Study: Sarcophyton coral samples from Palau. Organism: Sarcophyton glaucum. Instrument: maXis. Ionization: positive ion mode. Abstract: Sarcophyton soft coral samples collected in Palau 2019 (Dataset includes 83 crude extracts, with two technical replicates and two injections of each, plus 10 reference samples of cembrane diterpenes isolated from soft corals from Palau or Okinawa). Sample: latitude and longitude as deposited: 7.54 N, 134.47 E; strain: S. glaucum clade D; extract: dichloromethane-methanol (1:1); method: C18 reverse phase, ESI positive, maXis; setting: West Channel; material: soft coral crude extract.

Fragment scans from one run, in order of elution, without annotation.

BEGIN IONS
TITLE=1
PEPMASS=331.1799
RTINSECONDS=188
91.0209 68
93.0366 62
95.0525 61
105.0387 96
107.0544 73
109.0348 54
119.0562 93
131.0581 98
133.0733 99
135.0534 81
143.0585 76
145.0754 99
147.0546 97
149.0701 67
155.0601 53
157.0758 96
159.0562 65
159.0931 86
161.0718 100
169.0776 73
173.0738 93
187.0906 88
END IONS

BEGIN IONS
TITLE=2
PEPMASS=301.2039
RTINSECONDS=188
93.0375 46
105.0391 89
107.0546 51
119.0558 90
121.0726 49
131.0578 80
133.0740 68
135.0906 45
143.0591 54
145.0750 100
147.0914 64
149.0717 47
157.0767 80
159.0923 78
161.0722 57
163.0883 48
171.0940 56
173.1095 53
175.0887 86
183.0956 50
185.1104 40
225.1450 46
END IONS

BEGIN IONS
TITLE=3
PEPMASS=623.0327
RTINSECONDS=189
269.9225 5
289.9297 5
290.9153 4
331.9429 9
333.9384 4
351.9490 8
373.9572 4
393.9637 17
395.9579 4
413.9698 13
415.9646 13
455.9833 15
457.9788 5
475.9890 17
477.9852 34
478.9871 4
540.0034 85
541.0076 10
558.0157 28
623.0306 100
END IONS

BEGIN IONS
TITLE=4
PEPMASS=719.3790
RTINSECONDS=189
134.0067 2
187.0521 3
201.0692 4
243.1191 11
271.1165 3
339.1468 5
340.1535 4
353.1636 3
354.1703 5
355.1773 4
369.1590 8
370.1629 2
371.1745 100
372.1779 24
373.1890 23
374.1932 4
375.2050 2
387.1691 3
389.1860 15
390.1891 3
END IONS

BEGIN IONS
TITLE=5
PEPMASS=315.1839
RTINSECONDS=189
93.0369 43
105.0384 85
107.0549 62
119.0567 100
131.0580 97
133.0742 93
135.0524 52
143.0598 54
145.0752 97
147.0544 42
155.0600 47
157.0767 86
159.0925 62
161.0723 79
163.0505 52
169.0784 71
171.0946 91
173.0737 46
175.0889 49
183.0939 45
197.1124 54
209.1141 44
END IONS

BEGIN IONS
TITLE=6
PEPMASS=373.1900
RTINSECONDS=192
119.0561 1
133.0734 1
157.0760 1
161.0751 1
187.0513 1
197.1122 1
243.1214 1
299.1483 2
339.1446 1
341.1609 2
343.1792 1
353.1634 1
355.1791 25
356.1826 5
357.1875 1
371.1737 52
373.1899 100
END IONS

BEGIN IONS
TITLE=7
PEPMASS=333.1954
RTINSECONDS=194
105.0387 94
107.0547 63
119.0562 82
121.0722 57
131.0582 79
133.0740 88
135.0535 72
143.0598 67
145.0755 80
147.0548 48
147.0914 64
149.0703 73
157.0770 87
159.0923 69
161.0724 72
171.0940 69
173.0735 57
175.0893 100
177.0687 51
185.1108 51
187.0909 47
199.0914 47
END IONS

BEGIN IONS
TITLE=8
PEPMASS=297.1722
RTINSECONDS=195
105.0392 49
119.0557 47
131.0583 75
133.0743 55
143.0592 65
145.0757 61
155.0608 57
156.0675 43
157.0769 70
161.0722 42
169.0790 52
173.0729 43
183.0940 44
185.1105 53
195.0968 43
197.1111 57
199.0920 42
209.1122 56
223.1298 50
251.1634 54
279.1618 62
297.1725 100
END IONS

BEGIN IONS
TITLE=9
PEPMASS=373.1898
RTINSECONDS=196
119.0566 1
131.0574 1
133.0729 2
147.0914 1
157.0757 2
159.0943 1
161.0703 1
163.0510 1
164.0840 2
217.1042 1
243.0831 1
297.1331 1
329.1970 1
339.1459 4
343.1824 1
353.1670 1
355.1801 18
356.1821 3
357.1562 1
357.1953 1
371.1738 26
373.1900 100
END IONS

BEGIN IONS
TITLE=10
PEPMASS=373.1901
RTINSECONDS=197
105.0386 1
119.0565 3
133.0751 1
143.0586 1
145.0767 2
149.0676 1
157.0773 1
159.0583 1
159.0926 2
161.0717 1
163.0500 2
171.0935 2
175.0884 1
217.1009 1
243.0857 1
339.1476 4
353.1637 2
355.1793 20
356.1815 3
357.1586 3
371.1744 21
373.1899 100
END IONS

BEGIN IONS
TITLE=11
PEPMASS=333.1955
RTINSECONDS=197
105.0387 66
107.0546 73
119.0563 93
121.0720 49
131.0579 79
133.0738 100
135.0532 65
143.0596 67
145.0756 96
147.0551 62
147.0923 47
149.0712 48
157.0766 91
159.0930 75
161.0722 57
169.0787 61
171.0938 85
173.0736 59
175.0894 70
183.0955 50
187.0903 52
209.1134 50
END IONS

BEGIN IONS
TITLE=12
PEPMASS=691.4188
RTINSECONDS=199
355.1787 13
356.1825 6
357.1944 100
358.1978 22
359.2031 3
END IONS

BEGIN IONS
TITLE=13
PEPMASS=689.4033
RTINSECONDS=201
355.1788 100
356.1823 22
357.1943 58
358.1978 12
END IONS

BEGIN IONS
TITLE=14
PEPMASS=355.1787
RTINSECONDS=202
105.0382 2
107.0523 2
119.0551 2
121.0723 2
133.0741 2
143.0591 1
145.0743 2
147.0910 1
159.0929 2
161.0722 2
163.0504 2
173.0736 1
175.0862 1
177.0691 3
183.0937 1
299.1454 1
314.1994 2
327.1828 6
337.1732 1
339.1829 4
343.1473 1
355.1785 100
END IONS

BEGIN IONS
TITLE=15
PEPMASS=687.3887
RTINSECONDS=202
355.1785 68
356.1825 14
357.1945 100
358.1979 17
359.2046 2
END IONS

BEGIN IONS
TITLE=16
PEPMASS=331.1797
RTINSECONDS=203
93.0370 50
105.0383 100
107.0548 60
109.0341 47
119.0565 93
131.0578 69
133.0739 87
135.0533 78
143.0595 47
145.0751 79
147.0547 53
147.0909 50
157.0767 67
159.0929 62
161.0714 58
163.0524 52
169.0779 55
173.0735 50
173.1114 49
175.0894 60
177.0694 53
187.0899 65
END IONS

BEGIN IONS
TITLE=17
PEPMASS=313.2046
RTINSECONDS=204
105.0383 38
107.0548 23
119.0564 33
131.0583 32
133.0742 33
135.0536 24
142.0509 24
143.0591 30
145.0756 38
147.0547 22
149.0711 25
157.0773 49
159.0565 43
159.0932 26
161.0722 100
163.0514 45
169.0779 23
171.0939 31
173.0734 35
175.0892 60
177.0684 28
199.0913 22
END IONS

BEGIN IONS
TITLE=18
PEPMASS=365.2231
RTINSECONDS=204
91.0208 57
105.0390 82
109.0344 58
119.0562 66
121.0725 64
131.0583 63
133.0735 86
135.0534 74
143.0593 66
145.0743 92
147.0564 66
147.0911 57
149.0710 72
157.0766 82
159.0555 52
159.0922 79
161.0724 91
171.0930 61
173.0738 100
175.0896 99
177.0679 55
185.1110 52
END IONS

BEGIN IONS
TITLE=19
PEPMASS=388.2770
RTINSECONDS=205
58.0277 63
105.0376 67
107.0542 53
121.0726 66
131.0592 89
133.0741 74
145.0748 85
147.0564 52
157.0783 50
159.0576 60
163.0509 52
173.0742 68
177.0673 50
187.0870 50
189.0298 48
199.0954 51
208.1511 53
271.1161 100
343.1789 82
355.1802 47
357.1591 94
371.1739 71
END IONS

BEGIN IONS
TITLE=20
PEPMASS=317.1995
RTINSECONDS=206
93.0370 48
105.0384 100
107.0545 72
119.0562 98
121.0359 41
131.0579 72
133.0742 88
135.0538 66
143.0595 68
145.0753 74
147.0912 45
149.0708 47
157.0768 92
159.0923 82
161.0721 98
163.0518 57
169.0786 55
171.0934 70
173.1090 52
175.0894 69
183.0949 56
185.1103 49
END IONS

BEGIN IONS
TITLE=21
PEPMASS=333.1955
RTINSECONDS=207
93.0371 54
105.0386 80
107.0546 62
119.0562 98
121.0720 70
125.0682 47
131.0585 67
133.0737 99
135.0534 53
143.0592 48
145.0754 83
147.0914 62
149.0704 67
157.0769 68
159.0560 48
159.0925 79
161.0721 78
163.0875 49
171.0939 50
173.0730 60
175.0894 100
177.0694 51
END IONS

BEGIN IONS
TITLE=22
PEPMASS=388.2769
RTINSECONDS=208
119.0563 38
121.0725 33
131.0588 43
133.0744 42
135.0529 30
145.0753 44
147.0529 28
157.0768 28
159.0940 36
161.0716 34
175.0877 28
177.0690 33
195.0963 28
201.1103 27
329.1616 28
343.1768 44
355.1781 64
356.1804 29
356.2474 100
357.1558 29
357.1934 30
371.1718 36
END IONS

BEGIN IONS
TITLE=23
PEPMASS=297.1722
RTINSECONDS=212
95.0168 44
105.0393 55
107.0535 51
119.0556 62
131.0591 60
133.0732 47
143.0594 59
145.0753 96
157.0776 82
169.0787 69
177.0676 41
181.0786 45
183.0962 68
195.0966 53
199.0913 39
209.1130 56
211.1285 39
223.1303 51
239.1263 100
251.1635 37
279.1594 41
297.1719 66
END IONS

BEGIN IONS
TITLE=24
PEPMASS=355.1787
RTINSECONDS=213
93.0365 1
95.0524 1
105.0375 1
107.0547 1
119.0570 2
121.0721 1
131.0580 1
133.0733 1
143.0602 1
145.0753 2
147.0565 1
147.0891 1
149.0710 1
157.0779 1
159.0943 1
161.0727 1
175.0929 1
177.0673 1
225.1479 1
337.1654 1
353.1627 1
355.1781 100
END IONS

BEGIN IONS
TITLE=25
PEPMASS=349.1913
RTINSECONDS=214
91.0208 48
93.0371 53
105.0388 97
107.0547 59
119.0566 94
121.0720 49
123.0521 47
131.0572 81
133.0737 95
135.0524 55
143.0592 48
145.0750 100
147.0552 58
147.0908 59
157.0768 73
159.0925 50
161.0724 50
163.0522 76
169.0787 51
171.0934 52
175.0886 62
177.0692 88
END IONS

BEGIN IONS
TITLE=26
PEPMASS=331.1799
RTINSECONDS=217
105.0383 69
107.0545 48
119.0562 82
131.0577 65
133.0741 55
135.0532 78
143.0591 64
145.0755 100
147.0545 78
149.0702 59
157.0764 72
159.0934 70
161.0725 82
169.0777 52
171.0938 54
173.0734 82
175.0893 73
177.0683 55
183.0954 74
187.0900 65
189.0700 46
313.1675 54
END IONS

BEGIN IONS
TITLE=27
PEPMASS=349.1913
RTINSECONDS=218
105.0386 66
119.0564 74
131.0577 70
133.0742 60
135.0534 91
143.0595 54
145.0755 87
147.0549 100
149.0703 61
157.0764 68
159.0567 50
159.0928 61
161.0721 66
163.0519 50
165.0677 49
171.0936 62
173.0732 73
175.0890 80
177.0688 97
183.0950 52
187.0907 70
201.1076 55
END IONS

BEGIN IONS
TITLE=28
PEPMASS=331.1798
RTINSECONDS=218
93.0367 48
105.0389 78
107.0547 48
119.0568 70
121.0726 49
131.0577 70
133.0744 78
135.0532 79
143.0589 62
145.0756 100
147.0554 64
149.0710 72
157.0764 70
159.0928 66
161.0722 82
169.0776 69
171.0940 50
173.0737 64
177.0692 90
183.0956 78
187.0912 67
213.1084 47
END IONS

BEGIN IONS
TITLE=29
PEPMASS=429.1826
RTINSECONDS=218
187.0152 3
188.0234 7
269.1001 5
323.1146 32
324.1181 8
337.1283 3
353.1630 7
369.1582 23
370.1633 6
371.1761 5
383.1383 100
384.1423 22
385.1487 3
385.1894 4
397.1549 57
398.1595 9
399.1620 2
411.1721 3
429.1820 28
END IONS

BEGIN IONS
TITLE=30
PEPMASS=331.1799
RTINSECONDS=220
93.0361 61
105.0385 88
107.0548 80
109.0333 52
119.0560 88
131.0571 69
133.0740 80
135.0536 83
143.0588 74
145.0757 96
147.0546 70
147.0914 55
149.0708 90
157.0763 100
159.0924 70
161.0723 88
163.0515 53
169.0784 64
171.0935 69
175.0884 70
183.0946 63
187.0892 62
END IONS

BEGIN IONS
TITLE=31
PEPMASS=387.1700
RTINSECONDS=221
187.0520 6
188.0236 100
189.0269 9
197.0723 5
199.0526 8
203.1234 26
227.0501 6
227.0871 64
228.0902 8
245.0979 8
247.1135 6
255.0834 23
269.0989 7
270.1083 11
297.1329 13
313.1294 7
325.1310 50
326.1357 7
343.1794 8
369.1580 16
385.1907 17
387.1699 19
END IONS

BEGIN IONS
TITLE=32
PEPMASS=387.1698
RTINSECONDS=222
93.0375 9
107.0553 8
131.0591 8
145.0752 11
161.0715 8
188.0230 100
189.0266 12
199.0533 14
203.1234 28
227.0860 69
228.0890 8
245.0998 14
255.0833 30
270.1062 8
297.1359 9
325.1298 46
326.1320 11
343.1773 12
355.1779 10
369.1559 14
385.1907 27
387.1714 27
END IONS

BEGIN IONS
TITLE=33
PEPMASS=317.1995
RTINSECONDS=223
93.0367 48
105.0390 98
107.0548 74
119.0564 94
131.0578 67
133.0742 100
135.0532 62
143.0596 66
145.0756 100
147.0549 48
147.0910 54
149.0714 62
157.0764 79
159.0925 82
161.0726 81
163.0517 71
171.0936 69
173.1101 44
175.0890 77
177.0686 48
183.0954 41
197.1129 42
END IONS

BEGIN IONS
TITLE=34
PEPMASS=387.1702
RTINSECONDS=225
106.0427 6
124.9923 25
145.0752 8
147.0904 6
163.0525 10
171.0940 7
173.0735 6
175.0896 7
188.0247 17
203.1227 6
217.1021 7
227.0891 13
285.1694 100
286.1722 10
325.1304 9
327.1808 9
343.1770 10
355.1792 25
356.1848 6
371.1755 8
385.1909 20
387.1705 51
END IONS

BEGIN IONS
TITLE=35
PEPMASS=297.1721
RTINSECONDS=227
105.0393 49
107.0549 50
131.0572 87
133.0738 59
143.0588 93
145.0753 91
157.0782 78
171.0940 59
177.0680 62
181.0789 81
183.0945 86
195.0952 89
197.1121 54
199.0931 48
209.1129 91
223.1304 100
237.1107 54
239.1258 92
251.1257 93
251.1638 51
279.1581 58
297.1722 87
END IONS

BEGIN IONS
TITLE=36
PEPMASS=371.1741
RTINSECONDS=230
188.0231 11
203.1229 3
227.0863 4
311.1501 7
313.1292 3
325.1299 100
326.1330 17
327.1358 3
339.1458 23
340.1490 4
353.1622 3
355.1754 3
371.1736 9
END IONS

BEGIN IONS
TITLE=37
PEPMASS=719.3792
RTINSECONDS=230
188.0235 5
227.0874 2
285.1693 5
311.1496 8
325.1300 44
326.1339 9
339.1464 7
353.1631 11
354.1681 4
355.1786 78
356.1818 19
357.1932 12
369.1585 3
369.1955 5
371.1743 100
372.1776 22
373.1891 21
373.2210 7
374.1931 4
385.1910 4
387.2068 25
388.2096 6
END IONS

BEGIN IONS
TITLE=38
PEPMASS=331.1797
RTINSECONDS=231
105.0383 79
107.0547 62
119.0568 73
131.0579 60
133.0739 71
143.0595 54
145.0748 71
147.0543 58
157.0767 85
161.0716 68
169.0774 57
171.0941 65
173.0735 64
175.0895 57
177.0691 93
183.0955 66
185.1114 62
187.0902 61
209.1126 64
213.1081 100
227.1259 79
313.1680 65
END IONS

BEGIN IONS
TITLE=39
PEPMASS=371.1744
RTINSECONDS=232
188.0233 9
203.1245 2
227.0863 3
311.1502 11
313.1292 2
325.1300 100
326.1332 16
327.1356 2
339.1465 22
340.1519 3
353.1634 6
371.1724 6
END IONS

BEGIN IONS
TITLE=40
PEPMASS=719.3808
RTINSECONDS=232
188.0234 4
227.0870 2
311.1505 9
325.1303 44
326.1337 9
339.1468 5
353.1631 22
354.1675 6
371.1745 100
372.1781 26
373.1845 5
END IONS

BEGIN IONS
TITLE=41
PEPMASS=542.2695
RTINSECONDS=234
133.0739 13
163.0516 14
177.0690 56
203.0622 12
317.0941 13
335.1078 11
342.1577 26
342.6581 13
350.1545 28
350.6559 12
351.1602 18
353.1175 15
359.1564 19
369.1285 43
371.1454 16
375.1380 12
387.1403 82
388.1452 17
389.1545 21
405.1514 100
406.1552 22
423.1637 22
END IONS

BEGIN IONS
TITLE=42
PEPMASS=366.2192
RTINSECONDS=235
93.0373 25
105.0390 25
107.0548 24
119.0567 25
121.0721 24
131.0577 21
133.0737 31
135.0538 30
143.0591 21
145.0754 28
147.0913 18
157.0772 28
159.0925 18
161.0720 23
163.0518 100
171.0951 18
173.0735 20
177.0693 65
199.0919 22
209.1136 22
211.1288 16
297.1711 20
END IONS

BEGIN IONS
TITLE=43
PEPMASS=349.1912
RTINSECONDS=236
93.0374 47
105.0392 82
107.0549 73
109.0345 47
119.0565 100
131.0576 66
133.0744 89
135.0537 66
143.0605 62
145.0754 88
147.0559 59
147.0907 63
149.0713 47
157.0766 79
159.0939 45
161.0712 74
163.0516 60
171.0948 48
173.0745 56
175.0897 69
177.0684 60
183.0951 53
END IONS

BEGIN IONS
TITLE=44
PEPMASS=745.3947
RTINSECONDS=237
188.0234 4
311.1497 12
325.1301 53
326.1342 10
337.1669 6
339.1468 7
353.1627 26
354.1685 8
355.1788 13
369.1592 7
371.1747 100
372.1779 22
373.1893 24
374.1942 5
377.1621 4
389.1549 4
397.1907 17
398.1947 4
399.2081 14
401.1866 13
413.1867 4
415.2013 4
END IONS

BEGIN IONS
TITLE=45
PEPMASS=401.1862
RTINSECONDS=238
188.0226 7
203.1235 3
227.0869 3
311.1497 15
312.1531 4
325.1304 100
326.1324 14
327.1393 3
339.1465 24
340.1521 6
341.1602 2
341.1977 2
353.1636 5
369.1569 3
371.1757 8
399.2070 10
401.1857 13
END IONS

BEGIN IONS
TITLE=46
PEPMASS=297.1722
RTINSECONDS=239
105.0391 97
119.0570 89
131.0584 87
133.0744 53
143.0589 100
145.0761 82
155.0605 45
157.0760 96
159.0932 75
169.0782 68
171.0940 53
173.0734 50
173.1116 56
183.0952 83
193.0806 46
195.0958 49
196.1022 46
197.1112 45
199.1286 44
209.1124 88
211.1309 60
227.1244 50
END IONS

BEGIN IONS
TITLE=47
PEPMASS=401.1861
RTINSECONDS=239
119.0560 3
131.0569 3
133.0731 4
135.0515 3
175.0553 3
175.0895 3
188.0233 6
301.1277 3
311.1520 16
313.1283 3
325.1297 100
326.1329 17
327.1399 4
339.1467 26
340.1491 4
341.2001 7
353.1632 6
357.1654 3
369.1573 3
371.1737 12
399.2069 14
401.1881 13
END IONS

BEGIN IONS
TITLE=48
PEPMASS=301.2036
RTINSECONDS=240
91.0202 54
93.0372 65
105.0386 82
107.0544 75
119.0564 90
121.0729 69
131.0581 72
133.0739 90
143.0589 69
145.0750 100
147.0557 44
147.0908 72
149.0702 43
157.0764 82
159.0925 91
169.0786 46
171.0935 50
173.1106 58
175.0897 69
177.0682 59
183.0960 49
185.1112 51
END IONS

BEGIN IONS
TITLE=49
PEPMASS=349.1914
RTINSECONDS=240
91.0206 47
105.0385 100
107.0552 54
119.0566 94
121.0722 48
131.0575 66
133.0737 83
135.0534 80
143.0600 46
145.0748 81
147.0552 48
149.0706 51
157.0755 69
159.0567 44
159.0927 47
161.0732 52
163.0516 72
171.0938 56
173.1092 45
175.0891 51
177.0684 67
187.0904 46
END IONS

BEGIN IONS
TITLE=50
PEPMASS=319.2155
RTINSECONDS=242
93.0370 49
95.0526 35
105.0385 65
107.0548 79
119.0568 80
121.0721 58
131.0583 64
133.0739 100
135.0540 36
143.0599 65
145.0753 77
147.0552 42
147.0906 53
149.0706 55
157.0769 71
159.0926 74
161.0732 46
169.0771 40
171.0929 50
173.1097 59
175.0890 51
199.1277 35
END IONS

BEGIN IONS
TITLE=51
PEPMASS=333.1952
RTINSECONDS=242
93.0369 54
105.0390 100
107.0546 69
109.0346 62
119.0568 76
121.0721 55
131.0582 69
133.0738 97
135.0534 84
143.0589 70
145.0756 95
147.0552 70
149.0712 70
157.0773 90
159.0930 66
161.0719 66
163.0518 59
171.0948 57
173.0738 57
175.0529 52
175.0892 68
177.0685 68
END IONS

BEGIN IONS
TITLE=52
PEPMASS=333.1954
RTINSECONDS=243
93.0369 50
105.0386 87
107.0551 85
109.0346 50
119.0564 97
121.0732 49
131.0580 67
133.0747 92
135.0540 75
143.0591 54
145.0755 100
147.0558 76
147.0915 51
149.0706 56
157.0771 61
159.0936 76
161.0729 89
163.0513 62
163.0890 69
169.0791 57
171.0935 58
175.0892 98
END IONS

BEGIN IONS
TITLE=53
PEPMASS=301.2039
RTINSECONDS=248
93.0369 47
95.0162 44
105.0387 95
107.0548 71
119.0566 83
121.0724 53
131.0581 65
133.0735 64
143.0590 52
145.0754 100
147.0909 62
149.0701 52
157.0768 62
159.0929 79
161.0719 40
163.0882 52
169.0775 42
171.0943 57
173.1102 43
175.0897 65
185.1121 43
197.1114 44
END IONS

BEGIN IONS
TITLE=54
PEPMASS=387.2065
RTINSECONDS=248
93.0368 3
107.0546 3
109.0349 4
121.0358 2
124.9916 5
131.0575 2
133.0736 5
143.0584 2
147.0543 2
149.0714 3
159.0913 5
169.0784 2
187.0899 3
285.1693 20
286.1711 4
327.1468 3
327.1819 4
355.1821 5
371.1744 4
385.1904 12
385.2275 4
387.2073 100
END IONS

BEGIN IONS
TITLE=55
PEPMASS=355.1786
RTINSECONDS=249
93.0362 3
107.0550 7
121.0716 4
131.0585 3
133.0732 5
134.0071 13
135.0111 3
143.0602 3
145.0751 4
157.0739 4
161.0693 4
163.0888 3
189.0693 3
202.0765 14
213.0246 3
241.1050 4
242.1107 5
270.1093 4
297.1323 7
311.1513 10
353.1640 7
355.1782 100
END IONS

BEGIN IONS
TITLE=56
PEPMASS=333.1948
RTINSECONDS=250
105.0389 100
107.0548 61
109.0345 54
119.0560 83
121.0726 50
123.0521 60
131.0578 64
133.0739 93
135.0537 74
143.0589 66
145.0755 92
147.0547 55
147.0907 52
149.0709 74
157.0767 78
159.0929 69
161.0722 71
169.0778 54
171.0940 55
173.0737 50
183.0955 51
313.1682 48
END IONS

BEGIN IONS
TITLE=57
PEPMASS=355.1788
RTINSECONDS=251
93.0365 3
105.0400 4
109.0691 3
121.0361 2
131.0580 3
133.0752 4
134.0065 8
135.0523 3
145.0746 3
147.0553 3
147.0936 2
157.0784 4
161.0712 3
171.0950 3
175.0907 3
183.0947 3
187.0903 2
189.0688 3
199.1272 3
259.1168 7
353.1624 7
355.1780 100
END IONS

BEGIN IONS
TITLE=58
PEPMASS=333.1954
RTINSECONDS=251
105.0387 77
107.0546 65
109.0337 46
119.0562 95
121.0727 56
131.0578 73
133.0743 100
135.0537 87
143.0596 63
145.0750 99
147.0547 57
147.0907 52
149.0707 86
157.0762 81
159.0925 77
161.0719 67
169.0774 46
171.0934 66
173.0736 45
173.1111 44
175.0894 60
177.0686 44
END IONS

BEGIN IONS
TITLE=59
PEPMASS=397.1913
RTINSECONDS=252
93.0363 12
105.0397 11
107.0547 10
109.0339 9
119.0562 12
133.0740 21
135.0521 12
143.0583 14
145.0744 14
157.0763 18
159.0562 14
159.0908 13
161.0706 10
163.0505 9
171.0927 13
185.1091 11
195.0951 11
337.1654 35
338.1720 9
339.1813 28
355.1781 22
397.1916 100
END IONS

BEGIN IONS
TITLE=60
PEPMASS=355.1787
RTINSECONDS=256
81.0362 5
91.0211 5
105.0377 6
119.0574 5
121.0728 6
131.0580 4
143.0611 4
145.0751 7
147.0916 6
157.0762 6
159.0911 4
169.0770 4
171.0943 4
173.0362 7
173.0733 5
173.1074 4
187.0556 4
241.1059 8
297.1691 4
311.1505 6
353.1634 10
355.1776 100
END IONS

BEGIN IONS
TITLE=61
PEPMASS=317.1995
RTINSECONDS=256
93.0370 48
105.0390 89
107.0545 76
119.0568 100
121.0721 53
131.0577 98
133.0741 84
135.0535 56
143.0592 52
145.0752 95
147.0556 51
147.0905 53
149.0704 50
157.0767 85
159.0560 44
159.0924 88
161.0721 68
163.0515 48
171.0945 66
175.0895 76
183.0961 49
197.1124 49
END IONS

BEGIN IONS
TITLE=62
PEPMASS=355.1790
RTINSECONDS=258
93.0372 6
105.0405 9
107.0543 7
109.0336 5
123.0519 7
133.0740 10
135.0536 7
143.0597 6
145.0785 7
147.0883 6
149.0702 4
157.0767 4
159.0930 6
171.0927 6
175.0514 6
183.0992 9
195.0953 5
201.1080 6
297.1712 5
339.1811 5
353.1632 82
355.1786 100
END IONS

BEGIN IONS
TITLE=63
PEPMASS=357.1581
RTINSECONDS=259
95.0152 3
105.0389 4
107.0555 3
119.0557 5
131.0562 4
133.0703 3
143.0599 4
145.0769 4
147.0913 4
149.0710 3
156.0694 3
157.0770 4
159.0556 5
161.0717 3
169.0777 5
171.0948 5
173.0742 3
175.0524 3
197.1120 3
209.1123 4
355.1787 100
357.1582 98
END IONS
